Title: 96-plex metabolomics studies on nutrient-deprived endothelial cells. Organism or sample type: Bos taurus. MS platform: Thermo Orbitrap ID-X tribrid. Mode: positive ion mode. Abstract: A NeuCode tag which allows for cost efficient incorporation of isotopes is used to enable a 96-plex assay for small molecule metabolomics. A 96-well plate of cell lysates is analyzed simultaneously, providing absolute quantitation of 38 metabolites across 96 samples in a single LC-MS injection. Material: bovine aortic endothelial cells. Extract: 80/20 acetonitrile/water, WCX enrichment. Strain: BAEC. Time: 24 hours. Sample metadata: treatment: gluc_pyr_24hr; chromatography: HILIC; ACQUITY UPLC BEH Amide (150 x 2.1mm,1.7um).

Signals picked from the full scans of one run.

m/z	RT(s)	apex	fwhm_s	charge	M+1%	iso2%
237.220	699	1.5e5	6	-	-	-
237.260	699	1.4e5	8	-	-	-
218.235	699	9.6e5	9	-	-	-
218.264	699	2.7e5	6	-	-	-
209.254	699	1.4e5	9	-	-	-
214.214	699	1.3e5	6	-	-	-
254.235	699	7.5e5	8	1	29	21
252.225	699	3.8e5	8	-	-	-
253.228	699	3.6e5	8	-	-	-
255.241	699	3.2e5	9	-	-	-
251.270	699	3.2e5	9	1	24	10
253.231	699	2.6e5	9	-	-	-
250.267	699	2.6e5	9	1	25	29
256.250	699	2.0e5	6	-	-	-
250.264	699	1.6e5	9	-	-	-
254.231	699	1.2e5	8	-	-	-
237.255	700	8.0e5	8	-	-	-
237.249	700	7.4e5	8	-	-	-
242.268	700	3.2e5	8	1	15	9
245.264	700	2.1e5	5	-	-	-
236.251	700	1.9e5	9	-	-	-
235.237	700	1.7e5	9	-	-	-
239.240	700	1.6e5	8	-	-	-
240.236	700	1.6e5	8	-	-	-
240.246	700	1.6e5	9	-	-	-
235.240	700	1.6e5	13	-	-	-
238.237	700	1.4e5	6	-	-	-
241.252	700	1.4e5	8	-	-	-
237.229	700	1.3e5	8	-	-	-
239.243	700	1.3e5	6	-	-	-
241.291	700	1.2e5	6	-	-	-
240.239	700	1.2e5	8	-	-	-
242.249	700	1.1e5	8	-	-	-
240.249	700	1.1e5	9	-	-	-
245.242	700	1.1e5	8	-	-	-
218.268	700	9.8e5	6	-	-	-
216.256	700	7.3e5	5	-	-	-
210.230	700	6.4e5	6	-	-	-
218.240	700	3.7e5	13	-	-	-
213.273	700	2.4e5	8	-	-	-
